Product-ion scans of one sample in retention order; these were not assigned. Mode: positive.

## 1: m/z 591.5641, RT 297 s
MZ,RelativeIntensity
199.1237,7
223.0097,5
264.9998,5
303.9787,5
307.2730,100
308.2743,20
309.2729,10
311.2129,4
311.3042,6
317.9536,5
344.9063,5
365.2716,6
366.2725,5
430.1858,5
506.0034,4
507.0423,5
510.3768,5
517.0242,7
531.2001,5
535.0455,4
551.0656,5
554.4291,5
567.1276,5
571.4099,5
588.4874,5

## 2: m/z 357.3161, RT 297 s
MZ,RelativeIntensity
116.9612,7
218.9132,6
224.9006,8
253.1314,9
254.2493,100
254.8216,6
255.2484,16
256.2498,8
267.2688,6
280.0461,7
293.2545,6
294.9744,7
295.0827,6
299.1447,10
318.0458,6
332.1119,9
355.2072,9
355.2710,7

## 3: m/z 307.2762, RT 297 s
MZ,RelativeIntensity
101.0595,38
115.9519,19
197.7810,3
208.8826,23
222.0302,26
234.0788,26
249.1048,21
263.2051,21
277.7300,33
282.7163,5
292.2298,31
307.2761,100

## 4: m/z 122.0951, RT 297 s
MZ,RelativeIntensity
105.0714,12
106.0634,15
107.0727,15
120.0855,15
122.0942,100

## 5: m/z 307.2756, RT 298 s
MZ,RelativeIntensity
134.9563,38
143.1063,28
148.0059,41
157.0784,35
194.9481,32
219.0427,42
246.9238,30
258.8491,18
293.0365,44
305.1539,100
305.2080,30

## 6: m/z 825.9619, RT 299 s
MZ,RelativeIntensity
202.7736,15
243.9344,32
251.0274,28
307.2660,29
308.2818,21
365.2755,27
405.1351,20
408.8401,28
450.9541,22
491.9759,32
501.9875,19
528.3468,28
596.7754,20
599.1644,23
665.7297,30
673.9849,32
687.7905,29
714.2148,20
740.3629,16
742.9694,31
744.0165,21
768.8171,27
779.8688,28
782.4771,33
801.9327,27
806.9160,32
822.0209,20
825.9606,100

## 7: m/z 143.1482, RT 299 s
MZ,RelativeIntensity
95.0834,66
103.9566,51
103.9708,45
104.0073,54
114.0889,54
121.9655,100
122.0177,55
126.0960,56
131.9610,55
143.1515,68

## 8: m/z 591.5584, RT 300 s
MZ,RelativeIntensity
191.1275,8
191.2128,12
206.8544,9
272.9230,11
307.2729,100
308.2748,34
309.2819,12
310.0733,9
313.9889,10
327.9767,14
333.8841,9
357.1188,7
431.1895,7
505.1626,7
506.8545,7
526.2180,7
526.5193,17
528.9007,13
529.3584,8
532.1272,11
532.2878,8
534.1809,7
535.1839,8
544.0121,7
550.6596,11
553.4250,9
588.4666,12
591.5666,8

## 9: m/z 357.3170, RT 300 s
MZ,RelativeIntensity
161.0763,18
254.2494,100
254.3170,5
255.2539,17
267.0153,26
270.8953,20
277.0508,22
282.1046,33
297.1590,7
311.1640,24
314.2639,26
314.3133,23
319.2146,18
334.9029,23
336.2260,19
337.9796,18
352.1838,19
354.1282,17
355.0874,22
355.2412,29
355.2712,16

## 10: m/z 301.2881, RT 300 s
MZ,RelativeIntensity
123.1152,15
167.9361,5
173.0283,11
183.1703,22
184.1852,15
240.2313,100
240.2843,10
241.2330,24
242.2345,14
253.2012,13
255.2348,10
257.2511,18
260.3079,16
263.0600,11
283.1851,7
283.8719,21
285.2738,13
299.0726,14
299.2103,11
299.3053,25
301.2874,54

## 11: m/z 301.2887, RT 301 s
MZ,RelativeIntensity
106.0732,7
123.1174,9
149.0341,12
206.0767,14
211.0624,9
229.0314,8
235.2371,9
239.0458,4
239.2274,6
240.2310,100
241.2383,25
242.2282,6
248.9102,8
276.2630,11
283.2787,7
285.2749,5
286.9847,7
299.3031,6

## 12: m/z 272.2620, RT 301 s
MZ,RelativeIntensity
162.0500,6
184.9691,6
192.0419,2
198.0134,8
229.9931,12
231.1684,13
233.0236,12
237.0473,12
245.9743,13
251.0653,13
255.1744,6
272.2596,100

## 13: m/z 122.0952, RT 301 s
MZ,RelativeIntensity
103.9546,23
106.0650,15
107.0716,16
122.0947,100

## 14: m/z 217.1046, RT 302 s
MZ,RelativeIntensity
156.0476,15
158.1226,14
172.0611,16
174.1266,17
184.0232,17
197.1268,19
201.0772,3
201.1308,15
215.0781,18
215.1105,24
217.1022,100

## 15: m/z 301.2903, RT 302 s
MZ,RelativeIntensity
97.0611,7
180.9909,9
216.9686,6
225.0856,8
230.9597,7
234.9381,8
240.1916,10
240.2331,100
241.2377,20
242.2450,5
258.2495,7
260.9696,6
261.7352,10
265.1780,9
269.0023,9
280.1194,11
285.2715,8
299.1378,6
299.1802,8
299.3028,13

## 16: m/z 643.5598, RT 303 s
MZ,RelativeIntensity
261.7191,13
288.9127,68
324.9602,43
494.9995,51
507.2127,41
507.9748,20
514.0155,45
515.9255,61
527.1219,67
532.1270,15
554.8791,67
576.1667,41
576.8977,100
592.1376,73
606.8798,59
622.4883,61
624.0729,36
640.4332,49
641.4810,39
641.5214,48

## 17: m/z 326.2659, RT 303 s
MZ,RelativeIntensity
119.9564,20
179.1432,37
241.0682,32
242.0641,28
246.8614,40
251.9931,26
261.0017,21
263.1115,29
264.8703,21
265.2558,32
267.2647,50
284.7777,14
284.9557,34
285.2772,100
287.1195,37
299.2480,35
324.1859,28

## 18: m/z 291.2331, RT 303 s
MZ,RelativeIntensity
101.0596,83
140.0992,23
144.1031,46
159.8135,49
160.1419,77
161.9766,26
197.9714,51
203.0288,45
206.8772,30
220.9404,51
238.9351,34
243.0123,51
244.9206,43
251.0905,52
252.0183,51
272.9656,38
273.2185,67
289.0852,43
289.1351,48
289.1698,39
289.1979,55
289.2848,33
291.2299,100

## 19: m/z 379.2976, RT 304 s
MZ,RelativeIntensity
127.9912,19
254.2502,12
279.0514,16
287.1094,15
293.1797,12
299.8472,13
321.1727,13
323.1763,9
334.1094,12
359.2124,12
364.3520,2
370.8834,4
379.2944,100

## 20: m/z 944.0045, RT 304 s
MZ,RelativeIntensity
174.0584,78
176.8945,40
254.2502,60
291.9850,41
296.0486,53
304.9579,63
307.2800,76
359.7444,44
365.2679,47
410.7616,71
413.0837,59
470.9029,75
499.8233,50
631.8014,43
723.9260,41
747.3583,41
750.3640,65
756.9080,46
758.9841,47
790.9828,53
795.6793,44
799.9225,100
814.8600,51
826.5342,53
857.1077,47
867.7603,68
876.3922,60
939.9014,60

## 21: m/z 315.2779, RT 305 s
MZ,RelativeIntensity
205.0154,66
248.9008,75
250.8950,80
255.0186,77
255.9282,70
261.7384,52
275.9786,59
279.2575,97
285.2513,77
297.7491,93
298.2403,49
306.7590,100
308.2574,75
313.1677,49
313.2241,80

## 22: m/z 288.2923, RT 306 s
MZ,RelativeIntensity
116.0998,8
140.1086,8
146.1140,9
179.0739,9
183.1714,9
201.0968,8
211.9942,7
216.0813,9
225.0438,9
240.2323,16
241.2341,32
261.2235,7
271.1440,7
273.2149,9
285.2923,8
286.1930,5
286.2920,100
288.2885,35

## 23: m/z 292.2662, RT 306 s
MZ,RelativeIntensity
114.1229,11
124.9946,58
133.0146,48
142.1249,68
151.0938,52
160.1331,100
161.1356,49
190.0368,48
227.1801,56
242.9533,45
272.0950,59
273.2088,82
274.2392,48
275.2055,56
275.2518,32
276.2728,41
285.1605,36
289.1121,52
290.1178,48
290.2086,53

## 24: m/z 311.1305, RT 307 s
MZ,RelativeIntensity
125.1346,9
131.0436,6
135.0416,7
142.9371,35
143.0657,3
253.1881,7
255.2408,6
270.2729,6
295.1279,5
309.2149,4
311.1279,100

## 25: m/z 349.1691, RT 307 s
MZ,RelativeIntensity
177.0055,7
225.1898,8
226.1818,8
249.1548,6
266.7515,4
269.2075,100
270.2089,21
271.2027,5
282.0205,4
289.1457,6
291.2588,5
310.8862,7
311.1304,16
326.8852,7
328.1708,6
330.1708,4
349.1724,4

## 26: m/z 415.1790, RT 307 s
MZ,RelativeIntensity
98.0929,56
122.0905,64
130.0841,51
133.0260,42
133.0879,67
138.9637,49
195.1245,57
207.1575,64
222.9352,72
227.1799,23
273.1296,33
292.0866,35
309.1485,38
326.8456,44
334.3709,31
335.2301,42
335.2789,100
347.0674,33
348.1730,40
350.1287,41
353.1397,44
369.2331,44
374.3628,26
376.1166,48
389.1894,73
391.2028,38
397.1483,15
398.1482,52

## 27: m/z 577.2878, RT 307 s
MZ,RelativeIntensity
142.9381,6
311.1252,100
311.1740,6
312.1303,17
313.1238,13
314.1364,6
329.1314,7
352.1533,5
377.2481,5
432.2430,4
479.2385,5

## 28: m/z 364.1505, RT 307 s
MZ,RelativeIntensity
96.0423,46
136.9119,16
176.9922,6
192.8753,33
196.1081,51
269.2079,45
272.0816,25
305.1034,18
323.1178,100
323.1724,25
324.1210,35
341.1311,72
342.1451,43
347.8983,29
348.1655,34
359.1417,48
359.2723,29

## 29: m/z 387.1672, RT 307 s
MZ,RelativeIntensity
79.0610,21
98.0594,22
107.0683,39
107.0941,22
108.0745,17
136.9206,34
149.0242,22
156.1568,23
187.0264,38
187.0776,25
188.0313,16
189.0258,15
247.2282,100
249.2428,17
291.2525,50
292.2635,33
295.2305,16
305.1129,16
307.0982,18
323.1238,24
327.1877,95
328.1835,15
341.1336,26
341.3271,17
342.1322,29
343.1308,15
346.1364,17
359.1414,23

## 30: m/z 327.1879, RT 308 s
MZ,RelativeIntensity
107.0682,69
108.0702,27
120.9541,26
137.1306,26
174.9701,18
210.2013,26
247.2267,26
267.2780,38
268.2711,22
271.1107,23
285.2782,100
286.2732,23
289.1386,22
304.2973,31

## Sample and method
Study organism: Homo sapiens
MS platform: maXis
Study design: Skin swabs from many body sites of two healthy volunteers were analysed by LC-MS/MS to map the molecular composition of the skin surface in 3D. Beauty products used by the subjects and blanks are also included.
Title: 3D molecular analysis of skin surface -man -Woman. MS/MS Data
